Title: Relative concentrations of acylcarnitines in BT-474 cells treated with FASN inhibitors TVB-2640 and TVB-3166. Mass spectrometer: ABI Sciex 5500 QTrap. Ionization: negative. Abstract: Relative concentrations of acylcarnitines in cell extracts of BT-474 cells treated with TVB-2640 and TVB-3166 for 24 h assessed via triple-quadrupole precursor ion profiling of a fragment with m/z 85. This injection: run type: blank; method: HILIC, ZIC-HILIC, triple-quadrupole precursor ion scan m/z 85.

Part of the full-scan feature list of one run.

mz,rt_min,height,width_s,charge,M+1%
253.217,1.32,5.2e3,14,-,-
269.249,1.32,4.7e3,26,-,-
255.230,1.38,5.2e4,24,-,-
227.202,1.59,4.5e3,5,-,-
88.052,2.61,9.5e4,4,-,-
73.030,2.85,2.6e5,4,-,-
87.009,2.85,6.6e3,3,-,-
59.014,3.02,2.2e5,108,-,-
147.045,3.74,2.8e2,13,-,-
78.960,4.03,4.2e2,6,-,-
147.045,4.15,6.9e2,5,-,-
78.960,4.19,4.2e2,5,-,-
78.960,4.30,4.2e2,7,-,-
78.960,4.43,5.4e2,4,-,-
78.960,4.58,3.6e2,4,-,-
78.960,4.67,3.0e2,5,-,-
78.960,4.88,4.2e2,7,-,-
78.960,5.12,4.2e2,14,-,-
44.998,5.17,1.4e5,112,-,-
78.960,5.38,8.0e2,5,-,-
78.960,5.46,9.8e2,3,-,-
88.040,5.60,1.7e4,105,-,-
78.960,5.86,7.8e2,6,-,-
78.960,6.02,4.9e2,12,-,-
79.957,6.05,5.6e3,24,-,-
408.011,6.10,6.9e2,10,-,-
115.004,6.18,6.4e2,6,-,-
408.011,6.22,7.8e2,6,-,-
120.012,6.29,1.9e4,118,-,-
88.040,6.30,9.3e3,3,-,-
99.009,6.35,5.9e3,54,-,-
78.960,6.40,1.9e3,15,-,-
88.040,6.47,9.8e3,12,-,-
73.033,6.53,1.5e4,120,-,-
128.035,6.55,9.4e2,8,-,-
78.960,6.60,4.9e2,12,-,-
88.040,6.63,7.7e3,5,-,-
102.056,6.71,8.0e3,18,-,-
115.004,6.76,8.6e2,14,-,-
74.007,6.80,8.9e2,5,-,-
120.012,6.85,1.6e4,62,-,-
88.040,6.92,9.4e3,3,-,-
78.960,6.96,7.8e2,9,-,-
71.014,7.08,8.0e3,63,-,-
78.960,7.08,9.8e2,5,-,-
408.011,7.20,2.9e2,7,-,-
120.012,7.23,2.7e3,14,-,-
79.957,7.45,2.4e3,7,-,-
408.011,7.45,3.9e2,7,-,-
71.014,7.49,8.4e3,74,-,-
74.007,7.57,1.2e3,15,-,-
115.004,7.63,2.1e4,52,-,-
88.040,8.39,1.2e4,90,-,-
173.009,8.69,5.2e3,196,-,-
87.009,8.73,2.6e3,123,-,-
111.009,8.81,5.2e4,105,-,-
131.083,13.08,4.1e3,32,-,-
156.078,13.08,3.0e2,24,-,-
